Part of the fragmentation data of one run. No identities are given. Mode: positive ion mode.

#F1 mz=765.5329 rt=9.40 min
ProductMz     norm. int.
177.1109      2
765.5300      100

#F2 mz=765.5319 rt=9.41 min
ProductMz     norm. int.
765.5327      100

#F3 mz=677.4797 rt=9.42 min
ProductMz     norm. int.
677.4810      100

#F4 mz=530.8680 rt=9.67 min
ProductMz     norm. int.
124.0796      28
133.0854      100
144.0746      37
166.0911      43
177.1120      99
333.1849      56
377.2117      75
421.2473      30
525.2924      32
529.3672      75

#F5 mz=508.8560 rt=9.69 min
ProductMz     norm. int.
133.0869      100
144.0765      35
177.1098      51
289.1568      41
333.1880      33
377.2120      28
471.3415      23

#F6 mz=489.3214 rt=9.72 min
ProductMz     norm. int.
133.0861      14
144.0774      6
166.0897      4
177.1102      10
188.1004      6
289.1642      4
333.1854      9
377.2157      4
419.2256      6
421.2393      5
463.2503      5
486.3186      6
486.8174      4
489.3222      100

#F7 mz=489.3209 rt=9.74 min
ProductMz     norm. int.
133.0855      16
144.0781      5
177.1100      5
221.1378      7
289.1615      4
333.1799      7
377.2139      6
481.2575      8
489.3207      100

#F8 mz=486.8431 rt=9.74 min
ProductMz     norm. int.
102.0669      29
133.0861      82
144.0748      79
166.0887      29
177.1112      100
221.1382      31
275.1114      28
377.2112      47
481.2548      46

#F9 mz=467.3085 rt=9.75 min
ProductMz     norm. int.
133.0864      10
144.0775      11
175.0961      5
177.1115      5
333.1858      6
464.2966      5
467.3076      100

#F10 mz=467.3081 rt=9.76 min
ProductMz     norm. int.
133.0813      4
166.0937      4
177.1111      4
221.1312      5
377.2115      7
437.2350      7
464.7986      5
467.3066      100

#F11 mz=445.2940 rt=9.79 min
ProductMz     norm. int.
445.2911      100

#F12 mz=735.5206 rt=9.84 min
ProductMz     norm. int.
177.1116      3
735.5194      100

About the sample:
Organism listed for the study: Homo sapiens
Mass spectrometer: maXis
Material: child mattress dust
Health: no asthma
Title: Mattress Dust
Tags: asthma
